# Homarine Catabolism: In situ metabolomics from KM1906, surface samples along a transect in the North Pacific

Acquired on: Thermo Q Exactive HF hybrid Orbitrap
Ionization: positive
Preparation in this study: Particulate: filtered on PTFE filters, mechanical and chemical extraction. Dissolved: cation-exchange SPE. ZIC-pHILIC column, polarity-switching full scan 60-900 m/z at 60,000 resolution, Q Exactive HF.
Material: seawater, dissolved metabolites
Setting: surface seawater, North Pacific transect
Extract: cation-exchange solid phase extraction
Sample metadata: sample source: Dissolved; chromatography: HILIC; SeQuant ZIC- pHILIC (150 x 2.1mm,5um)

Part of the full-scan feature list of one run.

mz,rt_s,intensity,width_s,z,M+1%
397.916,477,1.7e4,14,-,-
111.044,478,5.6e4,24,-,-
98.061,478,1.9e4,205,-,-
203.956,478,1.6e4,11,-,-
422.870,478,1.6e4,21,-,-
227.563,478,1.5e4,6,-,-
109.040,479,2.8e4,21,-,-
369.135,479,2.2e4,77,-,-
122.060,479,2.2e4,14,-,-
80.949,479,2.1e4,42,-,-
152.128,479,1.8e4,22,-,-
213.160,479,1.8e4,36,-,-
129.077,479,1.7e4,26,-,-
160.023,479,1.7e4,19,-,-
475.894,479,1.6e4,30,-,-
146.081,480,9.1e4,24,-,-
80.050,480,8.9e4,37,-,-
135.055,480,6.5e4,22,-,-
212.074,480,6.4e4,32,-,-
96.056,480,5.2e4,14,-,-
85.052,480,4.8e4,15,-,-
120.056,480,4.3e4,19,-,-
69.045,480,4.0e4,24,-,-
322.911,480,3.6e4,47,-,-
137.057,480,3.5e4,9,-,-
113.046,480,3.1e4,21,-,-
97.051,480,2.7e4,7,-,-
113.071,480,2.6e4,38,-,-
213.094,480,2.2e4,76,-,-
191.128,480,2.1e4,102,-,-
106.066,480,2.1e4,21,-,-
291.069,480,2.0e4,24,-,-
110.061,480,2.0e4,66,-,-
136.061,480,1.8e4,6,-,-
120.081,480,1.7e4,8,-,-
114.067,480,1.7e4,34,-,-
192.093,480,1.7e4,10,-,-
108.045,480,1.6e4,17,-,-
250.051,481,5.4e4,229,-,-
123.056,481,3.3e4,17,-,-
252.080,481,2.0e4,21,-,-
165.139,481,2.0e4,35,-,-
116.053,481,1.9e4,44,-,-
186.186,481,1.7e4,8,-,-
212.165,481,1.6e4,9,-,-
144.077,481,1.6e4,15,-,-
127.074,482,8.1e4,4,-,-
265.177,482,8.0e4,195,-,-
82.066,482,2.1e4,14,-,-
73.040,482,1.8e4,18,-,-
125.082,482,1.7e4,80,-,-
107.061,483,2.7e4,26,-,-
230.098,483,2.1e4,12,-,-
124.039,483,2.0e4,21,-,-
143.107,483,1.9e4,32,-,-
70.041,483,1.7e4,19,-,-
142.080,484,3.2e4,7,-,-
142.086,485,1.7e4,9,-,-
129.103,485,1.6e4,30,-,-
230.085,485,1.6e4,21,-,-
167.057,485,1.5e4,17,-,-
127.050,486,6.4e4,24,-,-
438.830,486,2.0e4,7,-,-
209.122,486,1.8e4,14,-,-
388.212,486,1.7e4,18,-,-
166.980,486,1.6e4,7,-,-
150.091,486,1.5e4,9,-,-
216.066,487,4.6e4,22,-,-
243.207,487,2.1e4,7,-,-
319.055,487,1.7e4,4,-,-
131.045,487,2.5e4,16,-,-
153.027,487,2.4e4,16,-,-
98.091,487,2.2e4,17,-,-
86.036,487,1.9e4,23,-,-
170.118,487,1.6e4,32,-,-
141.091,487,1.6e4,25,-,-
280.900,488,2.6e4,29,-,-
216.097,488,2.4e4,5,-,-
141.984,488,1.8e4,11,-,-
142.004,488,1.7e4,22,-,-
188.948,488,1.6e4,21,-,-
139.112,488,1.5e4,22,-,-
136.062,489,2.0e4,31,-,-
176.128,489,1.9e4,18,-,-
111.081,489,1.7e4,45,-,-
209.013,489,1.7e4,8,-,-
398.995,489,1.6e4,22,-,-
117.066,490,2.3e4,23,-,-
109.077,490,2.2e4,160,-,-
708.512,490,2.1e4,12,-,-
402.885,490,2.0e4,35,-,-
145.097,490,1.6e4,17,-,-
125.108,491,5.2e4,95,-,-
164.982,491,2.0e4,21,-,-
425.267,491,1.8e4,25,-,-
357.880,491,1.7e4,32,-,-
186.149,491,1.6e4,29,-,-
136.112,491,1.6e4,35,-,-
234.918,492,4.3e4,72,-,-
256.059,492,3.9e4,58,-,-
